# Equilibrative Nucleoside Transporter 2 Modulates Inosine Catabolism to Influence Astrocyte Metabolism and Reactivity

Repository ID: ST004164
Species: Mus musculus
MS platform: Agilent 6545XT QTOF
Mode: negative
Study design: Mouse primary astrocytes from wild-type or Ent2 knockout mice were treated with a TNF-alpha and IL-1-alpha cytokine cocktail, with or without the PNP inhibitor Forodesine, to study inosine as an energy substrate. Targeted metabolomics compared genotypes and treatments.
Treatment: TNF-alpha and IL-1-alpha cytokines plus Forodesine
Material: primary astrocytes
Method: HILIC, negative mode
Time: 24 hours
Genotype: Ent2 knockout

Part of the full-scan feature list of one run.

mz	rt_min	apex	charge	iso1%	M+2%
85.0	0.12	3.4e2	-	-	-
136.9	0.24	2.7e2	-	-	-
283.3	0.33	2.9e2	-	-	-
99.0	0.33	2.7e2	-	-	-
117.0	0.35	3.5e2	-	-	-
234.0	0.43	3.0e2	-	-	-
80.9	0.47	3.5e2	-	-	-
69.0	0.58	3.0e2	-	-	-
234.0	0.62	2.5e2	-	-	-
78.9	0.63	2.3e2	-	-	-
117.0	0.64	3.3e2	-	-	-
99.0	0.65	3.1e2	-	-	-
136.9	0.76	3.2e2	-	-	-
219.9	0.89	3.3e2	-	-	-
354.0	1.22	3.1e2	-	-	-
171.1	1.36	3.6e2	-	-	-
87.0	1.42	2.8e2	-	-	-
261.0	1.50	3.2e2	-	-	-
107.0	1.51	3.3e2	-	-	-
255.2	1.55	2.9e2	-	-	-
173.0	1.69	2.9e2	-	-	-
243.1	1.78	3.1e2	-	-	-
217.0	1.79	3.0e2	-	-	-
160.8	2.14	3.5e2	-	-	-
134.9	2.15	3.5e2	-	-	-
162.8	2.16	3.5e2	-	-	-
613.4	2.17	3.6e2	-	-	-
201.0	2.31	2.6e2	-	-	-
59.0	2.38	3.3e2	-	-	-
141.0	2.40	3.4e2	-	-	-
236.0	2.48	3.5e2	-	-	-
201.0	2.50	3.2e2	-	-	-
107.0	2.50	2.6e2	-	-	-
122.0	2.61	2.9e2	-	-	-
154.9	2.65	3.1e2	-	-	-
187.1	2.73	3.2e2	-	-	-
287.0	2.79	3.5e2	-	-	-
173.0	2.84	3.1e2	-	-	-
257.9	2.86	2.9e2	-	-	-
206.0	2.88	3.1e2	-	-	-
